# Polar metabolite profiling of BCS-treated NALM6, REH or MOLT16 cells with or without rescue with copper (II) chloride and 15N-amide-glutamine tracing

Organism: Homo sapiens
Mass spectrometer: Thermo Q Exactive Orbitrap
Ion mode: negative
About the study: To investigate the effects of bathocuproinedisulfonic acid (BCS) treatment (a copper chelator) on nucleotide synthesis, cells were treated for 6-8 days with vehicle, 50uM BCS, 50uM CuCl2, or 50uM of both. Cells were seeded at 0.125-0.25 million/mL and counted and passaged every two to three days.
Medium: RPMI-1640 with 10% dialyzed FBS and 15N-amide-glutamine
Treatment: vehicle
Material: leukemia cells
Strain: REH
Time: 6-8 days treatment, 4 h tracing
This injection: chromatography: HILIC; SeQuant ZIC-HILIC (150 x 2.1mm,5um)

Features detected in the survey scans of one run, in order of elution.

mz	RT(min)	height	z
176.985	5.83	9.8e5	-
257.940	5.83	8.3e5	-
230.996	5.83	7.3e5	-
233.978	5.83	7.1e5	-
641.945	5.85	2.6e6	-
367.007	5.85	1.6e6	-
492.933	5.85	1.4e6	-
258.190	5.85	3.3e5	-
80.965	5.85	2.2e6	-
306.967	5.85	1.7e6	-
207.983	5.85	1.1e6	-
243.985	5.85	9.1e5	-
306.844	5.85	5.7e5	-
259.097	5.85	4.3e5	-
259.973	5.88	2.1e6	-
307.000	5.88	1.1e6	-
154.998	5.88	9.1e5	-
260.969	5.88	7.8e5	-
198.987	5.88	7.0e5	-
138.970	5.88	6.2e5	-
261.991	5.88	6.0e5	-
140.992	5.88	6.0e5	-
178.988	5.88	4.5e5	-
379.979	5.89	1.0e6	-
395.023	5.89	7.4e5	-
261.975	5.90	1.3e6	-
139.007	5.90	8.0e5	-
270.043	5.90	4.8e5	-
394.924	5.92	1.6e6	-
244.008	5.92	3.2e5	-
257.870	5.95	2.2e6	-
87.997	5.95	1.2e6	-
255.234	5.95	1.1e6	-
183.989	5.95	7.2e5	-
242.177	5.95	6.8e5	-
99.020	5.95	6.2e5	-
626.954	5.95	5.8e5	-
257.952	5.95	5.4e5	-
230.010	5.95	5.4e5	-
307.127	5.95	5.2e5	-
